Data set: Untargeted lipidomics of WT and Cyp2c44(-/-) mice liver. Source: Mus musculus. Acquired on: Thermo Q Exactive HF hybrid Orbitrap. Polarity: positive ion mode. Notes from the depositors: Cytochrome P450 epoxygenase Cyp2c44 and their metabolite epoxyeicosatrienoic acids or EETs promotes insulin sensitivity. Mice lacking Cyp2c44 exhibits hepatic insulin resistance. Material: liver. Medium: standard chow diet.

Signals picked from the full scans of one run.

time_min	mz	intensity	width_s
1.26	243.1831	2.5e6	4
1.26	292.2020	1.0e6	7
1.28	319.2341	9.7e5	8
1.29	200.1754	1.7e6	12
1.29	271.2128	1.6e6	9
1.29	220.1808	1.2e6	10
1.31	265.1117	9.3e6	7
1.31	331.2339	4.4e6	11
1.31	225.2074	3.0e6	10
1.31	301.2234	9.8e5	9
1.32	378.9000	7.9e6	7
1.32	420.8845	7.5e6	6
1.32	770.8523	7.4e6	6
1.32	446.8871	7.2e6	7
1.32	352.8973	6.7e6	7
1.32	241.2022	6.4e6	9
1.32	488.8717	5.7e6	6
1.32	310.9127	5.6e6	7
1.32	514.8743	5.3e6	6
1.32	838.8400	5.3e6	6
1.32	556.8598	4.6e6	6
1.32	624.8480	4.0e6	6
1.32	582.8624	3.7e6	6
1.32	218.9197	3.4e6	7
1.32	906.8275	3.3e6	6
1.32	284.9100	3.3e6	7
1.32	692.8357	3.3e6	6
1.32	650.8508	2.9e6	6
1.32	760.8235	2.6e6	6
1.32	718.8386	2.4e6	6
1.32	974.8140	2.3e6	5
1.32	828.8111	2.0e6	6
1.32	786.8263	1.8e6	6
1.32	1042.8011	1.7e6	5
1.32	558.8570	1.5e6	6
1.32	232.8965	1.5e6	7
1.32	896.7990	1.4e6	6
1.32	436.8582	1.3e6	7
1.32	368.8712	1.3e6	7
1.32	854.8137	1.2e6	6
1.32	286.9070	1.1e6	7
1.32	922.8016	1.1e6	6
1.32	964.7858	1.1e6	5
1.32	504.8455	1.1e6	6
1.32	694.8331	1.1e6	6
1.32	572.8336	1.0e6	6
1.32	203.1753	9.9e5	7
1.32	640.8219	9.8e5	6
1.32	1110.7879	9.7e5	6
1.34	287.2077	7.7e6	8
1.34	285.2284	6.6e6	7
1.34	202.1798	2.5e6	8
1.34	239.1866	2.1e6	8
1.34	291.0699	9.8e5	7
1.34	399.1412	9.5e5	14
1.36	283.2128	5.3e6	10
1.36	212.1756	4.0e6	10
1.36	316.9845	1.6e6	7
1.36	210.0500	1.6e6	7
1.36	437.2351	1.5e6	7
1.36	393.2093	1.5e6	7
1.36	349.1832	1.5e6	7
1.36	214.1411	1.4e6	8
1.36	432.2796	1.3e6	12
1.36	476.3056	1.3e6	13
1.36	273.0709	1.3e6	8
1.36	481.2613	1.2e6	8
1.36	270.9776	1.2e6	7
1.36	208.1304	1.1e6	8
1.36	222.1965	1.1e6	10
1.36	312.0405	1.0e6	8
1.36	520.3318	9.2e5	11
1.38	261.1311	2.2e6	15
1.38	305.1573	1.7e6	16
1.38	388.2536	1.2e6	13
1.38	237.2073	1.0e6	10
1.38	344.2275	1.0e6	11
1.40	217.1046	5.5e6	8
1.40	313.2233	2.6e6	5
1.42	321.1897	3.4e6	11
1.42	269.1973	3.3e6	6
1.42	200.1449	1.5e6	9
1.42	365.2155	1.1e6	6
1.42	239.1489	9.7e5	8
1.44	295.1151	4.2e6	10
1.44	243.2179	3.7e6	9
1.44	311.0890	2.5e6	9
1.44	269.2336	9.6e5	7
1.46	265.1047	3.5e6	7
1.46	283.1153	3.2e6	7
1.46	281.0785	2.6e6	6
1.46	253.1050	1.9e6	7
1.46	299.0891	1.7e6	6
1.46	313.1047	9.2e5	4
1.47	293.1369	6.6e6	10
1.47	279.1202	5.6e6	7
1.47	267.1209	4.5e6	9
1.47	309.1308	4.3e6	9
1.47	295.0942	4.3e6	7
1.47	531.3366	4.0e6	6
1.47	339.1413	3.8e6	9
1.47	357.1309	3.1e6	7
1.47	337.1255	2.6e6	7
1.47	321.1308	2.5e6	15
1.47	351.1411	2.1e6	7
1.47	291.1201	2.1e6	7
1.47	293.0785	1.9e6	7
1.47	325.1047	1.9e6	8
1.47	327.1204	1.8e6	9
1.47	355.1153	1.8e6	17
1.47	353.0996	1.7e6	9
1.47	257.2335	1.6e6	9
1.47	325.1259	1.5e6	7
1.47	281.0994	1.2e6	4
1.47	329.1360	1.2e6	7
1.47	309.1098	1.2e6	7
1.47	357.1519	1.2e6	8
1.47	337.1050	1.2e6	7
1.47	367.1151	1.1e6	6
1.47	269.0787	1.1e6	3
1.47	367.1359	1.0e6	4
1.47	315.1087	9.9e5	5
1.47	355.1358	9.6e5	6
1.47	411.1632	9.2e5	6
1.47	371.1465	9.0e5	5
1.48	278.1597	9.1e6	11
1.48	341.1572	6.4e6	8
1.48	311.1468	6.2e6	10
1.48	213.2071	5.7e6	7
1.48	337.1622	3.8e6	10
1.48	353.1569	2.8e6	14
1.48	409.1830	2.6e6	12
1.48	297.1323	2.6e6	13
1.48	453.2090	2.5e6	15
1.48	367.1727	2.4e6	18
1.48	329.1585	2.4e6	13
1.48	365.1569	2.3e6	12
1.48	395.1674	2.1e6	11
1.48	283.0942	2.0e6	7
1.48	215.2230	2.0e6	10
1.48	307.1150	1.6e6	9
1.48	381.1518	1.5e6	12
1.48	317.1245	1.4e6	7
1.48	369.1520	1.2e6	6
1.48	249.1098	1.1e6	3
1.48	451.1932	1.1e6	10
1.48	343.1153	1.0e6	4
1.48	359.1695	1.0e6	11
1.48	307.0941	9.6e5	4
1.48	305.1355	9.1e5	5
1.48	323.0890	9.1e5	5
1.49	255.1226	8.8e6	11
1.49	269.1381	8.7e6	12
1.49	292.1752	7.7e6	11
1.49	350.2171	4.8e6	12
1.49	230.1387	4.3e6	11
1.49	287.1487	3.3e6	13
1.49	355.1737	3.1e6	13
1.49	348.1653	3.1e6	11
1.49	203.2229	2.7e6	8
1.49	383.1676	2.3e6	14
1.49	201.1118	2.2e6	12
1.49	395.2041	1.9e6	20
1.49	380.1911	1.8e6	11
1.49	497.2348	1.8e6	18
1.49	264.1804	1.7e6	11
1.49	413.2157	1.7e6	24
1.49	353.1359	1.7e6	8
1.49	415.1942	1.6e6	11
1.49	413.1781	1.5e6	13
1.49	541.2613	1.4e6	12
1.49	371.1682	1.3e6	12
1.49	244.1179	1.2e6	7
1.49	585.2885	1.2e6	13
1.49	266.1597	1.2e6	7
1.49	220.1179	1.2e6	8
1.49	333.1905	1.1e6	7
1.49	271.1167	1.1e6	9
1.49	275.1490	1.1e6	9
1.49	347.2060	1.0e6	11
1.49	411.1410	1.0e6	7
1.49	425.1778	9.6e5	6
1.51	213.1119	7.5e6	11
1.51	286.1648	7.3e6	15
1.51	257.1382	6.3e6	12
1.51	315.1801	5.6e6	16
1.51	225.1121	5.4e6	15
1.51	362.1807	5.2e6	12
1.51	288.1441	4.8e6	11
1.51	318.1548	4.4e6	19
1.51	299.1488	4.4e6	25
1.51	243.1227	4.0e6	15
1.51	343.1741	4.0e6	18
1.51	245.1383	3.6e6	12
1.51	338.2171	3.3e6	12
1.51	366.2118	3.2e6	11
1.51	399.1994	3.2e6	18
1.51	232.1543	2.9e6	12
1.51	300.1440	2.8e6	11
1.51	324.2015	2.6e6	9
